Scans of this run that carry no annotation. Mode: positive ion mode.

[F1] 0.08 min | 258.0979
> 70 %:
241.0898
30–70 %:
240.1346
10–30 %:
223.2365
≤ 10 %:
198.0595 / 241.8701 / 213.1443 / 230.1326 / 239.2365 / 184.1118 / 217.0847

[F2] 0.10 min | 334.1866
> 70 %:
317.1268
30–70 %:
97.0257 / 101.0534 / 99.0067
10–30 %:
316.1158 / 113.1341 / 171.1925 / 167.1000 / 149.0233 / 115.0778 / 169.1044 / 299.1700 / 111.0481 / 109.1457 / 123.1177 / 204.1481 / 187.2222 / 131.0797

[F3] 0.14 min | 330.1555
> 70 %:
313.2004
30–70 %:
312.1380
10–30 %:
253.1348 / 186.1488 / 294.9879 / 267.2023 / 207.0851 / 271.1044 / 169.1586
≤ 10 %:
244.9163 / 270.1224 / 285.1816 / 255.0172 / 256.1584 / 271.9512 / 289.1950 / 269.2910 / 187.0089

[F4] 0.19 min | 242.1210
> 70 %:
224.1062 / 225.0471
10–30 %:
182.0417 / 196.0425 / 157.0547 / 198.1045 / 184.1524 / 156.1300 / 176.1533 / 170.0558
≤ 10 %:
200.1080 / 169.2047 / 210.0984 / 212.0082 / 164.1046 / 139.1456 / 111.0354 / 192.2249

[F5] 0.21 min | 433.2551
> 70 %:
416.1764 / 415.1129
30–70 %:
322.9758 / 373.0619 / 274.9399
10–30 %:
288.9222 / 320.8628 / 397.1628 / 375.1410 / 345.2045 / 389.1325 / 398.1853 / 127.1202 / 303.1186 / 209.0662 / 370.4275 / 333.1657
≤ 10 %:
311.0988

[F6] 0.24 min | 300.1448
> 70 %:
300.1437
10–30 %:
283.0970 / 282.1866
≤ 10 %:
265.2402 / 254.2834 / 109.1466 / 255.2681 / 268.2595 / 237.1808 / 162.0401

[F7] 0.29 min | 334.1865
> 70 %:
317.1854
30–70 %:
101.0944 / 171.0994 / 316.0511 / 97.0876
10–30 %:
115.1283 / 169.1831 / 299.2070 / 113.0656 / 149.0979 / 167.0741 / 99.0658 / 156.9983 / 109.1323 / 123.1214 / 125.0956 / 204.1041 / 111.0935

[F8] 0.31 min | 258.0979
> 70 %:
241.1319
10–30 %:
240.1461
≤ 10 %:
213.1675 / 216.1746 / 223.1389 / 198.1158 / 230.0565 / 222.1897 / 212.1199

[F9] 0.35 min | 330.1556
> 70 %:
313.1566
30–70 %:
312.0890
10–30 %:
186.1248 / 270.1826 / 169.1357 / 253.1631 / 207.1078 / 295.2492
≤ 10 %:
286.0731 / 244.9556 / 269.3151 / 272.1424 / 267.1370 / 210.7643 / 285.2367 / 252.0475 / 183.1378 / 155.0680

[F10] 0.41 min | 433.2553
> 70 %:
415.2017
30–70 %:
416.2758 / 373.0421
10–30 %:
322.9508 / 320.9905 / 141.1804 / 375.1061 / 387.3357 / 307.2639 / 127.1606 / 389.1422 / 398.1729 / 289.1165 / 371.2369 / 275.1952 / 313.2488 / 405.2237 / 269.2053

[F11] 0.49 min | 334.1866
> 70 %:
317.0981
30–70 %:
101.0631 / 171.1340
10–30 %:
169.1357 / 113.1245 / 316.0722 / 149.0600 / 115.1194 / 157.0859 / 99.0412 / 299.1948 / 167.0809 / 257.0258 / 141.1115 / 155.1137 / 123.1490 / 111.1298 / 109.1259

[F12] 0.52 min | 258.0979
> 70 %:
241.1032
10–30 %:
240.1603
≤ 10 %:
223.1037 / 213.2211 / 212.1122 / 197.9675

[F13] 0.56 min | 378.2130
> 70 %:
360.2039
30–70 %:
361.1958
10–30 %:
99.0848 / 318.3131 / 101.0920 / 97.0623 / 157.1548 / 293.0388 / 115.1128 / 315.2552 / 141.1307 / 111.1427 / 113.0252 / 109.1314 / 155.1847 / 319.3753 / 296.9369 / 359.0453

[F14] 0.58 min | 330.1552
> 70 %:
313.1252
10–30 %:
186.0062 / 312.0690 / 270.1165 / 253.2196 / 207.2501
≤ 10 %:
169.1434 / 285.1267 / 270.9358 / 267.1459 / 187.0746 / 295.1662 / 244.9921 / 311.3817 / 198.1429 / 269.1513 / 109.1173

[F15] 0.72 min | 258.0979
> 70 %:
241.1000
10–30 %:
240.2320 / 222.9743 / 213.1856
≤ 10 %:
181.1747 / 212.2669 / 205.1796 / 239.1343 / 226.1896 / 113.0060 / 230.2568 / 197.1440 / 133.1157

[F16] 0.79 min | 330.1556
> 70 %:
313.1397
10–30 %:
312.1458 / 186.0665 / 295.1012 / 253.2062 / 270.1113 / 207.0936 / 256.2427
≤ 10 %:
181.2289 / 138.0678 / 284.2302 / 285.0714 / 245.0392 / 169.1235 / 272.2365 / 271.0273 / 225.1153 / 259.2950

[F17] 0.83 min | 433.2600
> 70 %:
416.3000 / 415.2333 / 433.2589
30–70 %:
373.1093 / 320.9173 / 375.1365
10–30 %:
322.8503 / 345.1189 / 319.0560 / 99.1385 / 396.9977 / 370.3144 / 351.0986 / 275.2589 / 313.1060 / 391.0477 / 359.1899 / 348.9974

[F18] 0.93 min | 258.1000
> 70 %:
241.1296
30–70 %:
258.0971
10–30 %:
240.1684
≤ 10 %:
213.2042 / 222.2378 / 198.0976 / 223.2268

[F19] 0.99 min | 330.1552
> 70 %:
313.2169
30–70 %:
312.3180
10–30 %:
186.0619 / 253.1660 / 270.0810 / 295.2491 / 294.3656
≤ 10 %:
256.1711 / 169.1012 / 270.9757 / 272.1828 / 245.0834 / 255.0442 / 311.2612 / 259.2441 / 267.0872 / 285.9917 / 138.1573

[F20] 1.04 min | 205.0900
> 70 %:
187.1387 / 149.1265
30–70 %:
177.1657 / 163.1523 / 147.1366
10–30 %:
161.1073 / 164.0062
≤ 10 %:
123.0999 / 160.1133 / 107.1147 / 173.0768 / 177.8399 / 145.0893 / 199.2054

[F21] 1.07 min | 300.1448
> 70 %:
283.2563
30–70 %:
282.1670
10–30 %:
265.2131 / 240.1590 / 241.0670
≤ 10 %:
264.1673 / 254.3095 / 255.1199 / 242.1415 / 225.9364 / 243.1510 / 214.9670 / 223.1341 / 225.0877 / 238.1070

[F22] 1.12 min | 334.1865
> 70 %:
317.0965
30–70 %:
101.0609 / 316.1130 / 97.1090 / 171.0335 / 169.1109
10–30 %:
115.0837 / 149.1187 / 299.1008 / 99.1166 / 157.0041 / 109.0911 / 113.1220 / 123.0942 / 167.0732 / 271.2532 / 257.1563 / 141.1339

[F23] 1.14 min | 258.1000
> 70 %:
241.1801
10–30 %:
240.1304
≤ 10 %:
223.1443 / 213.1655 / 186.1733 / 214.9690 / 199.0232 / 216.8787

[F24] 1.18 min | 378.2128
> 70 %:
361.1565 / 360.1779
30–70 %:
98.9904
10–30 %:
113.0836 / 101.0688 / 320.0694 / 334.2260 / 343.1534 / 337.1248 / 342.1198 / 123.1138 / 115.0872 / 97.1075 / 248.1752 / 318.1787 / 109.1157 / 111.1133 / 301.8769

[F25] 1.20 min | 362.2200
> 70 %:
345.1495
10–30 %:
344.1611 / 327.1067 / 99.0018 / 302.0294
≤ 10 %:
285.2129 / 113.1229 / 157.0139 / 111.0263 / 97.1114 / 319.1099 / 115.1040 / 123.1307 / 318.1183 / 299.1308 / 326.1815 / 346.0959 / 101.1039

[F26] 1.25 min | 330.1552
> 70 %:
313.1549
30–70 %:
312.2570
10–30 %:
207.2397
≤ 10 %:
295.2635 / 253.1350 / 266.9386 / 272.3041 / 245.0212 / 169.1674 / 258.2340 / 285.3026 / 254.0441 / 237.1864 / 225.0718 / 200.1697 / 271.0218 / 186.1774 / 145.1112

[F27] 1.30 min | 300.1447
> 70 %:
283.1397
30–70 %:
282.0982
10–30 %:
254.2836
≤ 10 %:
212.1260 / 256.1840 / 242.1902 / 264.2201 / 169.0767 / 141.0905 / 241.1753 / 242.9356 / 137.1375 / 269.1601 / 237.2108 / 223.2090

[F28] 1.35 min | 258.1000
> 70 %:
241.0527
10–30 %:
240.0814
≤ 10 %:
223.0539 / 199.9732 / 213.1732 / 199.1517 / 167.0577 / 214.1093

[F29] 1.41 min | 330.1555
> 70 %:
313.1134
30–70 %:
312.1710
10–30 %:
186.1781 / 270.1817 / 253.1197 / 207.1853 / 295.1358 / 169.1001 / 272.0959
≤ 10 %:
267.2076 / 288.1930 / 271.0254 / 213.1154 / 254.1247 / 311.3693 / 285.1594 / 258.2327 / 313.7385

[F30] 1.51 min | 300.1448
> 70 %:
283.1067
30–70 %:
282.1951
10–30 %:
265.1112
≤ 10 %:
242.1477 / 257.1372 / 264.1998 / 254.2508 / 223.2229 / 272.0172 / 239.1323 / 176.0152 / 241.0607 / 220.0786 / 256.1309 / 123.0671 / 190.0249 / 262.8949 / 111.0562

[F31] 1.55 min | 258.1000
> 70 %:
241.2095
10–30 %:
240.2161
≤ 10 %:
223.1983 / 198.1781 / 216.1757

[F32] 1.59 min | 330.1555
> 70 %:
313.1351
30–70 %:
312.2723
10–30 %:
253.1977 / 186.1658 / 169.0012 / 270.1460
≤ 10 %:
285.2971 / 267.1748 / 295.1764 / 272.0023 / 207.1206 / 284.1953 / 270.9482 / 213.1167 / 187.0951 / 252.0320 / 311.3590 / 198.1245

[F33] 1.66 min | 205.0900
> 70 %:
187.0981
30–70 %:
149.1206 / 177.0258
10–30 %:
123.1530 / 161.1917 / 163.1098 / 135.1297 / 147.1426 / 156.9554 / 93.1043
≤ 10 %:
162.1944 / 164.0994 / 178.0248 / 164.9786 / 190.0839

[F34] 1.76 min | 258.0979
> 70 %:
241.1118
10–30 %:
240.2183 / 213.0446
≤ 10 %:
199.1207 / 198.0183 / 199.9900 / 212.2318 / 223.1298 / 221.9892 / 211.2064 / 242.2011 / 226.1812

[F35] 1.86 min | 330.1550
> 70 %:
313.1178
10–30 %:
312.1507 / 295.0921 / 253.1885 / 186.0982 / 169.0815
≤ 10 %:
271.2038 / 272.2498 / 207.2327 / 285.2121 / 244.9349 / 255.0369 / 284.1595 / 313.7530 / 258.1617 / 267.2674 / 141.0874 / 294.2595

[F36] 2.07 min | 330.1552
> 70 %:
330.1571
30–70 %:
313.0968
10–30 %:
312.2238 / 295.0154
≤ 10 %:
186.0883 / 270.1882 / 169.1942 / 271.0592 / 207.1839 / 253.2245 / 267.1476 / 272.2763 / 245.0150 / 195.0839 / 285.1699 / 284.1128 / 286.2654 / 145.1024

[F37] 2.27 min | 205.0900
> 70 %:
188.0613
30–70 %:
187.1144
10–30 %:
173.0852 / 159.0477 / 145.0989
≤ 10 %:
177.1861 / 163.1051 / 169.1450 / 172.1786 / 162.1405 / 160.0442 / 149.0608

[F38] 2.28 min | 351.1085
> 70 %:
192.0960
30–70 %:
171.1202 / 210.1290 / 193.1014 / 163.1170 / 191.0898 / 164.1225 / 211.1343
10–30 %:
304.3147 / 308.1682 / 303.3081
≤ 10 %:
133.0850 / 162.1104 / 143.0880 / 305.3200 / 165.1257 / 177.0755 / 134.0907

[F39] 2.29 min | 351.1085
> 70 %:
210.0874
30–70 %:
332.3133 / 333.2054 / 211.1514
10–30 %:
171.0892 / 218.0983 / 308.2579 / 291.3116 / 305.3804
≤ 10 %:
163.0976 / 303.3316 / 192.1960 / 191.1280 / 290.2761 / 211.9796 / 319.1871 / 334.0908 / 292.3266

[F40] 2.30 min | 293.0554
> 70 %:
215.0170 / 261.0020
30–70 %:
275.0042 / 197.0247
10–30 %:
243.0162

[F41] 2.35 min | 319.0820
> 70 %:
110.0649
30–70 %:
163.1169 / 272.1742
10–30 %:
271.1682 / 273.1773 / 111.0683 / 192.0957 / 164.1220
≤ 10 %:
162.1104 / 191.0890 / 133.0843 / 193.1005 / 190.1180 / 271.2285

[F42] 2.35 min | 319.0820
> 70 %:
301.1742 / 300.1990
30–70 %:
272.2768 / 271.1438 / 302.1197 / 273.2636 / 259.1766
10–30 %:
299.2572 / 163.0838 / 221.1882 / 133.1147 / 287.2412 / 243.1255 / 283.1773 / 134.1395 / 296.2874 / 276.2041 / 289.2062

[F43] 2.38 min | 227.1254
> 70 %:
114.0662
10–30 %:
227.1268
≤ 10 %:
127.0155 / 210.1851 / 195.0959

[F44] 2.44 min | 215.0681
> 70 %:
119.0573
10–30 %:
101.0574 / 83.0738 / 165.0212 / 96.9985
≤ 10 %:
71.0741 / 197.0672 / 183.0651 / 137.0686

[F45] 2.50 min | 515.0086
> 70 %:
186.9956
30–70 %:
268.9990 / 104.9922

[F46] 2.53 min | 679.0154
> 70 %:
268.9989
30–70 %:
186.9956
10–30 %:
104.9922

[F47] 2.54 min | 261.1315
> 70 %:
229.0140 / 183.0495
30–70 %:
225.1134
10–30 %:
244.1664
≤ 10 %:
201.1822 / 243.0469 / 160.1954 / 165.0891 / 226.0827 / 143.1297 / 131.1038

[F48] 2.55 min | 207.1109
> 70 %:
189.1535
30–70 %:
133.0472
10–30 %:
131.0830 / 164.1562 / 175.0717 / 147.1111 / 121.1459 / 161.0758 / 122.9817 / 178.0673 / 174.1228 / 163.0667
≤ 10 %:
162.1888 / 85.1009 / 148.0982 / 113.0770

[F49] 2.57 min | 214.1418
> 70 %:
150.1619
30–70 %:
186.0526
10–30 %:
153.1268 / 154.1175 / 181.0199 / 138.1257 / 155.1866 / 182.0689
≤ 10 %:
82.1064 / 168.1605

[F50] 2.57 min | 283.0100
> 70 %:
133.0889 / 177.1127
30–70 %:
89.0518
10–30 %:
195.1161 / 265.2379 / 239.1802 / 223.1877 / 221.1063
≤ 10 %:
209.1960 / 266.1515 / 111.0898

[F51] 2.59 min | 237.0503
> 70 %:
205.0938 / 219.2402
10–30 %:
104.1004 / 177.0776 / 119.0422 / 191.1544 / 179.1146
≤ 10 %:
195.1225 / 123.1282 / 131.1644 / 194.1323 / 218.1687 / 193.2382 / 220.0847 / 151.1145 / 159.1101 / 208.1756

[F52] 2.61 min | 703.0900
> 70 %:
350.9824
10–30 %:
292.9603 / 383.0087 / 128.9537

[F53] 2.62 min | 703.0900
> 70 %:
382.9835
30–70 %:
350.9602 / 620.9355 / 538.9873

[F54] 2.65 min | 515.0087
> 70 %:
186.9956
30–70 %:
268.9990 / 104.9922

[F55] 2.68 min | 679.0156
> 70 %:
268.9987
30–70 %:
186.9955
10–30 %:
104.9921

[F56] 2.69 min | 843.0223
> 70 %:
679.0022
30–70 %:
761.0480
10–30 %:
515.0157
≤ 10 %:
596.9978 / 760.2784 / 677.4647

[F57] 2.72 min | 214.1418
> 70 %:
171.1103 / 196.1384
30–70 %:
194.9159
10–30 %:
149.8499 / 138.0795

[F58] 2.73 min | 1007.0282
> 70 %:
843.0853
10–30 %:
925.0850 / 842.3883
≤ 10 %:
679.0450 / 761.0278 / 924.2477

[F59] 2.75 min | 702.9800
> 70 %:
350.9826 / 292.9603
30–70 %:
128.9537
10–30 %:
383.0088
≤ 10 %:
374.9637

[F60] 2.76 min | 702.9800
> 70 %:
620.9495
30–70 %:
538.9587 / 382.9845 / 351.0027

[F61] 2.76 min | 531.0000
> 70 %:
226.9882
30–70 %:
268.9990
10–30 %:
186.9957 / 241.0038
≤ 10 %:
144.9850 / 104.9922 / 285.1776 / 203.1743 / 202.9698 / 284.9733 / 308.9917

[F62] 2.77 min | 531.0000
> 70 %:
472.9276
30–70 %:
486.9335
10–30 %:
449.0310 / 367.1063

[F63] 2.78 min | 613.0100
> 70 %:
268.9987 / 367.1803 / 226.9882
30–70 %:
186.9955 / 285.1779
10–30 %:
104.9922 / 203.1743 / 241.0044 / 128.9537 / 284.9743
≤ 10 %:
350.9836 / 202.9691 / 367.0393 / 203.0308 / 339.0775 / 592.8013 / 530.2709 / 602.5654

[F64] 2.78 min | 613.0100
> 70 %:
531.0535 / 554.9504
30–70 %:
568.9854
10–30 %:
449.0368
≤ 10 %:
553.3114 / 525.4539 / 604.7789 / 367.1504 / 483.3448 / 595.4427 / 539.3715 / 432.9772 / 351.1238 / 251.0662

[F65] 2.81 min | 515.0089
> 70 %:
186.9956
30–70 %:
268.9988 / 104.9922

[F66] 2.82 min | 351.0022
> 70 %:
104.9923 / 186.9956
30–70 %:
192.0959
10–30 %:
210.1290 / 163.1169 / 191.0896 / 193.1015 / 164.1234
≤ 10 %:
242.9848 / 304.3148 / 128.9533 / 272.9958 / 211.1335 / 171.1203 / 303.3082 / 186.9135 / 162.1112

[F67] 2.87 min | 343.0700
> 70 %:
311.0136
30–70 %:
325.1697 / 255.2046
10–30 %:
261.0578 / 211.1832 / 198.1161 / 285.1000 / 181.1196 / 282.9402 / 197.1269
≤ 10 %:
269.0604 / 326.2222 / 137.1010 / 307.1641 / 281.1084 / 183.1326 / 213.0544 / 221.1321

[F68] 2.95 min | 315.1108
> 70 %:
187.1119
30–70 %:
283.1081 / 255.1137 / 241.0977 / 233.1125 / 297.1837 / 226.1810
10–30 %:
121.0648 / 269.1915 / 255.1561 / 269.2969 / 168.0763 / 227.1414 / 128.9533 / 102.9234 / 98.1148 / 259.7499 / 99.1281

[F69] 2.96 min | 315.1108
> 70 %:
297.1171
30–70 %:
283.1083 / 269.1929 / 255.1301
10–30 %:
187.1340 / 226.1416 / 298.1462 / 279.0015 / 271.1506 / 244.3029 / 287.3062 / 273.2505 / 209.2458
≤ 10 %:
165.0697 / 257.1568 / 133.1509 / 240.0844 / 227.1926

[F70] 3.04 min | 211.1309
> 70 %:
193.1145
10–30 %:
151.1888 / 147.1133 / 165.0803 / 175.0836
≤ 10 %:
194.1999 / 123.1215 / 153.0898 / 183.1408 / 179.1332 / 192.1334 / 169.1613 / 181.1645

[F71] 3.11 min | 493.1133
> 70 %:
475.2582
30–70 %:
433.2100 / 474.2069 / 456.4731
10–30 %:
457.3650 / 449.4205 / 435.3120 / 476.3460 / 448.5357 / 461.2433 / 405.2061 / 285.2549 / 431.2292 / 411.2242 / 432.4338 / 321.0629 / 363.1374
≤ 10 %:
483.9670

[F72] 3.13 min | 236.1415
> 70 %:
132.0345
30–70 %:
200.1259
10–30 %:
104.0255
≤ 10 %:
218.1451

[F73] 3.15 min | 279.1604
> 70 %:
146.0289
30–70 %:
205.0216 / 174.1144
10–30 %:
261.1768
≤ 10 %:
149.0196

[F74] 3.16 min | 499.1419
> 70 %:
443.0795
30–70 %:
387.0168
10–30 %:
245.0943 / 189.0315 / 198.9927 / 213.0084 / 499.1420
≤ 10 %:
331.0867

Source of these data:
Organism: Homo sapiens
Acquired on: LTQ Velos ETD
Preparation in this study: Modified Folch (MPLEx) extraction of 200 µL CSF; lipids reconstituted in methanol, CSH C18 UPLC, Velos-ETD Orbitrap, positive mode, HCD and CID fragmentation.
Material: cerebrospinal fluid
Method: lipidomics LC-MS/MS positive mode
Clinical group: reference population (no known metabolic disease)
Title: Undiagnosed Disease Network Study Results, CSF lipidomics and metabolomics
